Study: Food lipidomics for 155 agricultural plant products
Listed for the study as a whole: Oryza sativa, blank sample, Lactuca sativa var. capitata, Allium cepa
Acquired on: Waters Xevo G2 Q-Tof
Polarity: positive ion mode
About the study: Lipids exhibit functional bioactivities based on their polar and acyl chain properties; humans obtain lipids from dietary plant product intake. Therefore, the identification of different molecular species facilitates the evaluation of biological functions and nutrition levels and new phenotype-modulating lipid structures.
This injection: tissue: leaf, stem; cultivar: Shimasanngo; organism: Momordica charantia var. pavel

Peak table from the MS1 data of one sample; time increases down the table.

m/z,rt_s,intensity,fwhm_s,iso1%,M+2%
618.4257,124,6.4e3,5,-,-
686.4405,125,1.9e3,6,39,-
1032.5704,126,4.0e4,3,17,-
1032.3206,126,3.3e4,3,104,-
1033.0717,126,2.5e4,3,-,-
1032.0690,126,1.5e4,3,-,-
1375.7579,126,2.6e3,4,299,-
1035.8264,127,5.0e3,2,108,-
798.4910,127,4.3e3,5,55,-
1036.5746,127,4.0e3,3,-,-
1035.5725,127,2.4e3,3,-,-
1036.0718,127,6.6e3,5,37,-
1029.3183,127,4.4e3,3,19,-
1029.0705,128,3.8e3,5,94,-
1029.8273,128,2.5e3,3,-,-
1028.8131,128,2.1e3,3,-,-
771.4980,130,1.8e3,5,42,-
840.5436,130,4.2e3,4,53,24
861.5014,130,2.4e3,5,38,-
856.5388,131,8.6e3,3,55,16
383.3160,131,4.0e3,5,21,-
1077.8843,131,1.8e3,3,-,-
566.3800,131,1.9e5,5,31,7
629.2599,131,2.7e3,5,54,19
629.2531,132,2.2e3,3,65,23
617.4155,137,1.9e3,11,-,-
315.2520,139,3.4e4,4,21,-
593.2766,140,1.9e3,4,-,-
800.5053,141,2.3e3,3,45,-
731.4321,141,5.3e3,4,42,-
529.3881,141,2.2e3,4,-,-
726.4753,141,1.2e4,3,36,5
1162.9993,142,6.7e3,3,194,-
256.2631,143,3.6e4,4,15,-
738.4797,144,1.9e3,4,-,-
826.5202,145,5.7e3,5,55,14
1152.6549,145,2.9e3,5,-,-
1153.3275,145,2.6e3,3,-,-
784.4690,146,3.6e3,4,48,-
1152.9905,146,2.9e3,3,22,-
